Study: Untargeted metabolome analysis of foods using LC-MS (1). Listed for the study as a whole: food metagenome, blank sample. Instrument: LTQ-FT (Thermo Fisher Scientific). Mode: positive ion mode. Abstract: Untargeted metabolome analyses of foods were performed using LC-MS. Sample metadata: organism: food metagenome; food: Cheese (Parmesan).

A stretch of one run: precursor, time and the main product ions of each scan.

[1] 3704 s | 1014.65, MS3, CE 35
481.4359 5
580.4738 3
583.5114 4
627.5182 9
776.6525 9
823.6453 12
867.5431 66
885.7241 8
970.6958 100
996.6088 27

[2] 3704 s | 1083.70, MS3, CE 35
583.5111 5
611.3408 3
693.6344 2
823.4840 3
924.7542 9
970.6942 100

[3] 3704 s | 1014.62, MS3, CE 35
627.4423 18
770.6942 5
776.6810 5
823.5941 10
867.5758 63
868.5819 9
885.5974 6
970.6139 100
971.7482 9
996.6340 29

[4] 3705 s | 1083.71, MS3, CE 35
583.5491 8
594.6259 2
823.5848 4
843.6528 3
924.5695 8
970.6084 100
971.6855 17

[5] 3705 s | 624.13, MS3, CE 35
423.3608 7
511.2908 13
517.8812 20
553.5032 10
567.3947 100
568.0864 39
574.3539 96
575.0486 28
609.9729 30
610.6718 9

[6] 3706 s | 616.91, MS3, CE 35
381.3547 15
512.5793 10
518.1912 30
522.3362 15
539.8942 11
560.5775 100
567.4483 83
568.2099 22
579.5914 13
603.0146 67

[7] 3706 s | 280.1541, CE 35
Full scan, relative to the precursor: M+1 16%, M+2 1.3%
131.9716 3
234.1181 100
261.9886 87

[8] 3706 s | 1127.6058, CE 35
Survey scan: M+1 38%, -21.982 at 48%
594.5504 3
627.4254 6
889.6202 6
968.6732 11
970.7452 15
996.6144 7
998.8474 3
1014.7291 100
1083.6982 92
1109.7371 19

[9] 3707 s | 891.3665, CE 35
612.2313 63
613.3010 100
647.3996 4
791.5358 4
805.9633 3
827.0120 8
833.3605 4
839.3895 3
879.0870 8
879.7580 11

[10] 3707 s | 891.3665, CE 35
574.5118 30
585.1105 22
612.1674 100
840.1309 20
841.0402 23
843.5749 34
854.5693 24
861.4384 39
869.0916 98
873.4358 77

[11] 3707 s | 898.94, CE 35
739.5225 36
810.5681 100
811.7178 55
835.3860 53
864.8001 61
867.1589 48
869.5472 74
880.5994 49
881.4224 98
883.1136 83

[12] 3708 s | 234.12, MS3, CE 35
85.9306 100
120.0343 4
166.0576 7
178.0665 30
216.1385 21

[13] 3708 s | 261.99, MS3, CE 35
234.0499 100
244.0998 3

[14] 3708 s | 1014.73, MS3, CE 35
481.3943 7
627.4655 11
673.8651 3
770.1523 4
776.5459 11
823.7307 7
867.5537 67
885.5183 11
970.6755 100
996.6863 30

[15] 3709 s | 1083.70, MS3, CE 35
583.4843 7
693.5099 3
823.5923 5
889.7534 4
924.7156 10
952.5375 2
970.6792 100

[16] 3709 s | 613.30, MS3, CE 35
335.0956 52
522.2857 100
567.4064 82

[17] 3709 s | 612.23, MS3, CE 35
273.3214 41
332.2406 29
335.2614 100
356.3524 39
420.1069 30
435.6111 57
521.1832 88
551.2949 52

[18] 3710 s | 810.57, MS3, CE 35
261.1649 32
360.3211 34
516.3671 71
662.5738 54
663.5204 33
679.4789 27
697.5592 98
723.6870 40
793.7469 100
794.4208 37

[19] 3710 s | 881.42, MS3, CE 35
522.7304 35
761.0125 9
782.6512 8
794.0469 14
847.5389 75
852.7924 32
857.8702 100

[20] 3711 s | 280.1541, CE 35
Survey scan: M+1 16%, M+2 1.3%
131.9849 4
234.1133 100
262.0364 91

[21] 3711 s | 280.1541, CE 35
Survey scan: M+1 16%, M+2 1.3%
132.0192 4
234.0929 31
235.0766 100
262.1899 37
263.0155 86

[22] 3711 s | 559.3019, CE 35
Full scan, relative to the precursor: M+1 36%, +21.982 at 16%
245.1935 30
467.2585 34
478.8879 100
483.2972 76
514.1031 72
527.2449 36
539.4493 58
541.2981 38
542.2393 56
546.7638 28

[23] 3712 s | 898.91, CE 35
810.5253 100
811.6060 39
820.9335 20
834.7334 22
861.4726 22
862.6641 19
864.8406 39
869.4972 21
880.9676 56
882.6320 21

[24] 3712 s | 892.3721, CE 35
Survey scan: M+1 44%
465.0781 5
612.2241 69
613.2864 100
779.9744 10
827.0551 25
838.5262 5
852.3731 7
855.6302 5
857.6544 11
874.9962 7

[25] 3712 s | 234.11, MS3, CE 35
85.9549 100
121.0489 2
149.8618 4
165.9362 8
178.0775 33
205.4650 2
216.0961 15

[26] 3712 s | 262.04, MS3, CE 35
216.1814 4
234.0898 100

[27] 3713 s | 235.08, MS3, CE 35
86.0070 100
87.0715 85
148.8959 4
167.0577 10
172.4048 3
178.2953 21
179.0967 47
189.2713 5
206.1150 3
217.1818 19

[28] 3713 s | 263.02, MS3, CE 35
217.0641 5
234.6326 28
235.2654 100

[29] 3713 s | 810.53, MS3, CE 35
474.4070 25
488.6148 45
500.4260 68
516.4100 79
634.5067 75
651.6726 49
680.1734 22
697.4252 100
713.5987 22
792.8654 91

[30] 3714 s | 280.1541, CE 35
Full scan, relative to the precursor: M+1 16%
132.0722 4
234.0818 100
261.9954 93

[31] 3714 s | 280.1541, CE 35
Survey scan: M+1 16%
132.0366 2
234.0783 33
235.1076 97
262.0105 28
263.0764 100

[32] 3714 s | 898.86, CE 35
619.3698 36
810.5894 100
811.6265 68
835.0273 42
862.1487 48
864.9452 43
870.4343 46
880.9559 71
883.0889 70
887.3310 37

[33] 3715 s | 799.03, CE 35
406.0569 74
700.8718 31
771.9832 30
774.9988 35
779.5156 48
781.6823 100
783.7300 61
784.6619 37
785.8098 77
787.1390 55

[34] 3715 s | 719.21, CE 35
550.4004 6
668.6583 5
673.2869 7
675.6494 6
694.7001 5
704.2084 10
705.8337 15
706.9216 19
707.6037 100
709.2075 44

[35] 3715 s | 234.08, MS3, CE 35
85.9329 100
119.9900 4
148.1057 4
165.9921 6
178.0770 31
216.1667 11

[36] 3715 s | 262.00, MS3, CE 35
216.1733 3
234.0877 100

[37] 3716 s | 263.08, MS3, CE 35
217.1252 5
235.0445 100
245.0615 3

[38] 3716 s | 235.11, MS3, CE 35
85.9012 100
87.0240 51
148.0434 3
166.9766 5
174.0238 2
177.9825 13
179.0975 32
217.1981 22

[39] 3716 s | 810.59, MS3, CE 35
474.4164 28
499.4284 30
516.1786 66
517.5386 29
652.4877 26
679.6357 30
697.3871 100
792.3515 32
793.5859 77
794.6990 38

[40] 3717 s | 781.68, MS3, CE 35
272.1494 22
592.9815 18
678.1059 30
748.3177 33
759.7285 100
760.9119 66
764.1779 89
765.1829 20

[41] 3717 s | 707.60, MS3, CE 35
436.5786 11
584.8646 72
619.2712 31
628.9759 22
665.7813 49
675.2690 13
684.1196 24
692.0246 40
692.9083 100
698.6423 15

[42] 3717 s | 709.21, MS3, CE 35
381.7958 26
523.1095 33
595.1437 100
668.0549 77
679.8736 91
691.6011 93
692.5486 56
695.2689 84
696.2184 80
696.8846 24

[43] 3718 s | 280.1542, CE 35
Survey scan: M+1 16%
132.0677 3
235.0999 100
262.0115 20
263.0004 99

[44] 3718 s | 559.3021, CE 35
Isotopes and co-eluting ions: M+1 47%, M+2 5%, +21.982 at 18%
335.9347 63
392.4048 51
398.8533 100
453.4766 49
459.4384 51
502.1675 59
510.0394 79
530.2002 44
541.6263 73
551.0826 59

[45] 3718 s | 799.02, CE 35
667.6635 36
734.3376 100
745.3506 38
763.6763 38
770.5922 39
781.6882 50
782.6085 36
783.6420 90
784.7573 68
785.5301 50

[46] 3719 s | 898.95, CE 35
810.5290 100
811.5356 56
812.7254 26
843.2362 32
864.6104 72
869.2153 28
878.7874 28
881.8309 27
882.7640 47
887.7642 27

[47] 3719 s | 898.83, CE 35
768.7275 31
810.5558 100
811.5321 52
835.0617 49
860.4099 32
864.8237 34
878.3944 33
880.8169 68
882.9337 49
884.6385 37

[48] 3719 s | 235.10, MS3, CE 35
85.9223 100
86.8985 62
119.9495 4
165.9702 2
166.8926 11
178.0728 18
179.0269 42
200.2007 3
206.5328 2
217.1462 17

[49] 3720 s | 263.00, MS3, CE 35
217.1585 4
234.2442 13
235.0613 100

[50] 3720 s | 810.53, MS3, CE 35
261.1337 48
360.3665 27
516.6075 100
531.5016 41
679.3952 29
689.3668 27
697.5815 71
780.0973 31
793.1123 43
794.6085 24

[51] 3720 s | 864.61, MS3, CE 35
667.4079 49
777.0412 100

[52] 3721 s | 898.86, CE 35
806.9494 36
810.5648 100
811.6174 39
830.8066 27
834.6530 27
864.6208 76
869.3773 44
878.8819 27
882.8223 61
883.7010 27

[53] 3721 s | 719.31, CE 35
406.0903 9
673.4658 8
684.1085 7
694.9908 14
696.9064 6
698.8807 10
703.8198 11
705.3105 14
707.4174 100
709.2275 89

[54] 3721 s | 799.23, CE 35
405.8735 59
701.2157 34
764.3730 32
768.9816 50
770.8912 45
778.8547 58
781.5043 54
783.3644 100
785.1919 55
786.8478 38

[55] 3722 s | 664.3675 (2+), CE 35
230.1887 9
327.1494 11
490.1296 28
501.4283 5
609.3231 9
741.5154 5
838.4774 100
1001.6667 20
1097.7729 7
1098.4967 42

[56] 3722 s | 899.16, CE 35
810.5190 100
811.6117 42
835.2789 28
860.2123 20
862.2778 29
863.3530 24
864.7733 65
869.2455 21
880.8745 70
882.6146 28

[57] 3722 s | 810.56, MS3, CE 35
319.1756 18
516.2261 97
518.5772 22
651.7183 36
662.7591 24
679.5272 60
697.5343 100
713.4736 22
775.9597 17
793.5860 20

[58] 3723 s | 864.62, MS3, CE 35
489.4789 21
836.7810 100

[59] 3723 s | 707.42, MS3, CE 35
588.3961 33
615.1397 31
653.0831 35
674.8655 32
680.0995 45
693.6068 100
694.6407 31
696.0977 35
696.7899 85
697.9039 30

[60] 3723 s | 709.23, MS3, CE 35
389.2157 16
440.9550 16
517.7760 26
608.6069 26
610.4875 18
622.6282 20
681.8342 100
691.8783 51
694.2463 44
698.4912 49
